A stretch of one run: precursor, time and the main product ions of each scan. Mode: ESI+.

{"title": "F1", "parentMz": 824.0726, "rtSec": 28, "mz_values": [203.051, 204.056, 205.060, 644.011, 645.014], "intensity_values": [999, 106, 47, 429, 54]}

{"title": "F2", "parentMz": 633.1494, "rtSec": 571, "mz_values": [223.061, 224.065, 225.035, 226.044, 285.013, 287.006, 299.062, 300.055, 301.061, 355.066, 356.070, 357.066, 633.150], "intensity_values": [87, 41, 39, 39, 57, 61, 49, 61, 145, 58, 84, 163, 999]}

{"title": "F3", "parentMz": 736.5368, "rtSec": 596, "mz_values": [121.100, 245.223, 263.235, 308.296, 339.288, 575.515, 597.488, 601.520, 736.540], "intensity_values": [46, 64, 55, 67, 49, 67, 72, 770, 999]}

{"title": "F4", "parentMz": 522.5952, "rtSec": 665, "mz_values": [381.326, 522.596], "intensity_values": [43, 999]}

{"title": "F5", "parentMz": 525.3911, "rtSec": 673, "mz_values": [190.900, 270.301, 298.347, 522.598, 523.355, 523.599, 525.384], "intensity_values": [78, 42, 44, 999, 48, 611, 391]}

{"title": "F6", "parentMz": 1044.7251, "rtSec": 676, "mz_values": [309.279, 339.328, 1041.253, 1042.027, 1044.728], "intensity_values": [291, 127, 68, 62, 999]}

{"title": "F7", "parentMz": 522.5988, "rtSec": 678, "mz_values": [270.313, 522.597], "intensity_values": [34, 999]}

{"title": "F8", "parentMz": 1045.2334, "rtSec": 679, "mz_values": [309.277, 310.280, 311.294, 339.329, 1043.047, 1043.377, 1043.668, 1045.232], "intensity_values": [213, 71, 41, 75, 59, 79, 50, 999]}

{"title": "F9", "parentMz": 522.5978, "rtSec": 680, "mz_values": [298.345, 381.327, 522.597], "intensity_values": [33, 50, 999]}

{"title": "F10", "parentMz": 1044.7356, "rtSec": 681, "mz_values": [309.278, 310.285, 311.299, 339.327, 1042.697, 1042.777, 1044.727], "intensity_values": [327, 53, 44, 79, 59, 46, 999]}

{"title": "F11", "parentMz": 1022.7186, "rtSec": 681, "mz_values": [133.085, 309.279, 310.278, 311.296, 339.323, 1019.707, 1020.353, 1022.718], "intensity_values": [58, 336, 89, 69, 110, 79, 77, 999]}

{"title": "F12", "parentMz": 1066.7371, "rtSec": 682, "mz_values": [309.278, 310.289, 339.323, 988.201, 1062.749, 1063.707, 1064.365, 1066.740], "intensity_values": [364, 53, 126, 68, 57, 57, 58, 999]}

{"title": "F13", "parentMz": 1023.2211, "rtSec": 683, "mz_values": [309.280, 310.285, 311.292, 339.324, 1019.726, 1020.231, 1020.688, 1021.345, 1021.680, 1023.217], "intensity_values": [163, 32, 44, 86, 44, 35, 73, 45, 71, 999]}

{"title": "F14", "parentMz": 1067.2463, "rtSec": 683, "mz_values": [133.085, 309.278, 310.278, 311.280, 339.324, 988.194, 1064.767, 1065.723, 1067.251], "intensity_values": [39, 307, 65, 39, 61, 46, 75, 51, 999]}

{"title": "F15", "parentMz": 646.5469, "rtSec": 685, "mz_values": [339.291, 341.311, 646.550], "intensity_values": [506, 172, 999]}

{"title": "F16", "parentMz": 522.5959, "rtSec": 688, "mz_values": [270.312, 381.332, 522.598], "intensity_values": [49, 88, 999]}

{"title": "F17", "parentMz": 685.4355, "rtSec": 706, "mz_values": [685.436], "intensity_values": [999]}

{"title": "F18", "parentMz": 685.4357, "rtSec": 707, "mz_values": [685.437], "intensity_values": [999]}

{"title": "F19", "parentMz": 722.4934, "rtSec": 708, "mz_values": [495.266, 551.328, 552.328, 607.392, 608.393, 663.452, 664.460, 685.437, 686.439], "intensity_values": [97, 114, 54, 138, 51, 107, 46, 999, 273]}

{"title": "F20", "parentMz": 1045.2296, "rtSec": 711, "mz_values": [309.281, 339.323, 1042.714, 1043.052, 1043.372, 1045.232], "intensity_values": [77, 40, 34, 34, 44, 999]}

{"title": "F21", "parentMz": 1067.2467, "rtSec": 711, "mz_values": [309.276, 310.286, 1064.248, 1064.718, 1065.032, 1065.715, 1067.249], "intensity_values": [138, 57, 57, 44, 49, 91, 999]}

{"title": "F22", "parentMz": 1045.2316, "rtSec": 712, "mz_values": [309.278, 339.331, 340.334, 1041.677, 1042.031, 1043.249, 1043.361, 1043.710, 1045.231], "intensity_values": [82, 43, 29, 50, 32, 27, 49, 97, 999]}

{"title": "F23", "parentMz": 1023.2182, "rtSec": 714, "mz_values": [309.276, 1019.383, 1019.699, 1021.688, 1023.218], "intensity_values": [52, 35, 43, 66, 999]}

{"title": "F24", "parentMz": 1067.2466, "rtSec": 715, "mz_values": [309.278, 339.327, 1064.042, 1064.361, 1064.697, 1065.030, 1065.375, 1065.689, 1065.743, 1067.245], "intensity_values": [144, 89, 75, 62, 58, 104, 62, 88, 73, 999]}

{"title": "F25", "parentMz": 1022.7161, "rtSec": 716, "mz_values": [309.278, 339.327, 1019.028, 1019.672, 1020.240, 1020.340, 1020.671, 1022.720], "intensity_values": [72, 57, 48, 40, 39, 44, 98, 999]}

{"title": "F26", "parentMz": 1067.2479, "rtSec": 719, "mz_values": [309.278, 1001.202, 1063.711, 1064.723, 1065.038, 1065.355, 1065.708, 1067.248], "intensity_values": [88, 49, 69, 59, 57, 45, 42, 999]}

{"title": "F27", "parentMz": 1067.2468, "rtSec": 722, "mz_values": [309.272, 339.328, 1064.715, 1065.030, 1065.239, 1065.374, 1065.720, 1067.247], "intensity_values": [81, 49, 78, 65, 56, 60, 126, 999]}

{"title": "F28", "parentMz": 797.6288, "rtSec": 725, "mz_values": [195.096, 493.396, 515.372, 516.373, 603.531, 797.628], "intensity_values": [80, 31, 103, 48, 36, 999]}

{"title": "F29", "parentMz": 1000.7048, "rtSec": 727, "mz_values": [309.279, 974.645, 997.669, 998.194, 998.321, 998.683, 998.988, 999.182, 1000.708], "intensity_values": [149, 48, 55, 50, 81, 132, 91, 72, 999]}

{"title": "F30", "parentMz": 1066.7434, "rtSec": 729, "mz_values": [309.277, 1036.232, 1063.189, 1064.368, 1064.712, 1065.035, 1066.743], "intensity_values": [151, 61, 55, 59, 58, 75, 999]}

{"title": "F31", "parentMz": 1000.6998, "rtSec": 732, "mz_values": [309.279, 997.210, 997.670, 997.994, 998.319, 998.652, 999.017, 1000.701], "intensity_values": [216, 65, 82, 100, 101, 96, 143, 999]}

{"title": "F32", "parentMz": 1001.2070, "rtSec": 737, "mz_values": [309.281, 998.324, 998.675, 999.351, 999.687, 1001.209], "intensity_values": [74, 68, 105, 82, 88, 999]}

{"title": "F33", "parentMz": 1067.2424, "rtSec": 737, "mz_values": [309.277, 1063.750, 1064.047, 1064.370, 1064.720, 1065.040, 1065.233, 1065.717, 1067.245], "intensity_values": [109, 44, 59, 52, 53, 48, 62, 95, 999]}

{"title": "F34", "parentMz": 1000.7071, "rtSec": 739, "mz_values": [309.278, 997.673, 998.366, 998.687, 999.168, 1000.704], "intensity_values": [70, 80, 66, 89, 51, 999]}

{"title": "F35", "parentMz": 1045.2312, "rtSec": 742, "mz_values": [309.277, 310.285, 1041.706, 1042.033, 1042.728, 1043.039, 1043.367, 1043.692, 1045.230], "intensity_values": [47, 50, 34, 41, 92, 71, 92, 75, 999]}

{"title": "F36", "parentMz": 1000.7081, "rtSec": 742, "mz_values": [309.278, 310.284, 996.679, 997.699, 998.330, 998.676, 998.997, 1000.706], "intensity_values": [95, 60, 61, 70, 105, 146, 79, 999]}

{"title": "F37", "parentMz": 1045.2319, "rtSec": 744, "mz_values": [309.280, 959.964, 1041.402, 1041.702, 1042.025, 1042.283, 1042.364, 1042.705, 1043.349, 1043.711, 1045.232], "intensity_values": [83, 31, 34, 70, 37, 32, 41, 69, 39, 77, 999]}

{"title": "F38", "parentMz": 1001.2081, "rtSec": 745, "mz_values": [309.281, 997.676, 998.024, 998.321, 998.660, 999.004, 999.327, 999.668, 1001.207], "intensity_values": [71, 54, 50, 45, 66, 92, 107, 115, 999]}

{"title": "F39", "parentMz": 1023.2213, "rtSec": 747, "mz_values": [309.281, 1019.699, 1020.352, 1020.702, 1021.009, 1021.688, 1023.219], "intensity_values": [36, 42, 47, 32, 31, 83, 999]}

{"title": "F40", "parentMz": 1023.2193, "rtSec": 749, "mz_values": [309.283, 1020.025, 1020.338, 1020.684, 1021.007, 1021.348, 1021.690, 1023.221], "intensity_values": [48, 43, 46, 40, 51, 38, 62, 999]}

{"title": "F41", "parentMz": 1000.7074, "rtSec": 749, "mz_values": [309.279, 997.208, 997.684, 998.343, 998.671, 998.998, 999.202, 1000.704], "intensity_values": [115, 61, 133, 69, 156, 150, 84, 999]}

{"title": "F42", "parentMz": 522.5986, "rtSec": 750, "mz_values": [215.994, 522.598], "intensity_values": [51, 999]}

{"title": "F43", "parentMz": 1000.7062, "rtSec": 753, "mz_values": [309.275, 997.002, 997.186, 997.698, 998.692, 999.001, 1000.705], "intensity_values": [79, 85, 69, 117, 150, 117, 999]}

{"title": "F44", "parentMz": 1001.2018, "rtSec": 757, "mz_values": [309.282, 997.677, 998.681, 999.013, 999.340, 999.674, 1001.207], "intensity_values": [83, 77, 130, 111, 72, 161, 999]}

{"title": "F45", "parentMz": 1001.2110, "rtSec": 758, "mz_values": [309.277, 997.680, 998.001, 998.685, 999.020, 999.195, 999.350, 999.680, 1001.206], "intensity_values": [46, 62, 53, 81, 108, 38, 61, 113, 999]}

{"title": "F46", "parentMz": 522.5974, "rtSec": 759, "mz_values": [173.987, 522.599], "intensity_values": [72, 999]}

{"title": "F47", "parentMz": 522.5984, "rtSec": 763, "mz_values": [522.598], "intensity_values": [999]}

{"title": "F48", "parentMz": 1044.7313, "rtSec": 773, "mz_values": [309.281, 310.282, 1041.732, 1042.701, 1043.030, 1043.221, 1044.733], "intensity_values": [95, 74, 61, 76, 68, 49, 999]}

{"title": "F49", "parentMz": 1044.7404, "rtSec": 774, "mz_values": [309.280, 1041.223, 1041.697, 1042.703, 1043.028, 1044.729], "intensity_values": [111, 81, 84, 109, 74, 999]}

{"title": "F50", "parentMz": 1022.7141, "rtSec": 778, "mz_values": [309.276, 1020.021, 1020.361, 1020.675, 1020.987, 1022.716], "intensity_values": [44, 57, 45, 45, 50, 999]}

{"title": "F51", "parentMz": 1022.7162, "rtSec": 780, "mz_values": [309.283, 1020.353, 1020.696, 1021.021, 1022.718], "intensity_values": [95, 80, 62, 60, 999]}

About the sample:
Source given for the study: food metagenome
Instrument: maXis
Material: raisin
Extract: ethanol-water (19:1)
Food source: plant
Method: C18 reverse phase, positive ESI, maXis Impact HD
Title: GFOP - Food - Italy - Italy plate2
Tags: food, Italy
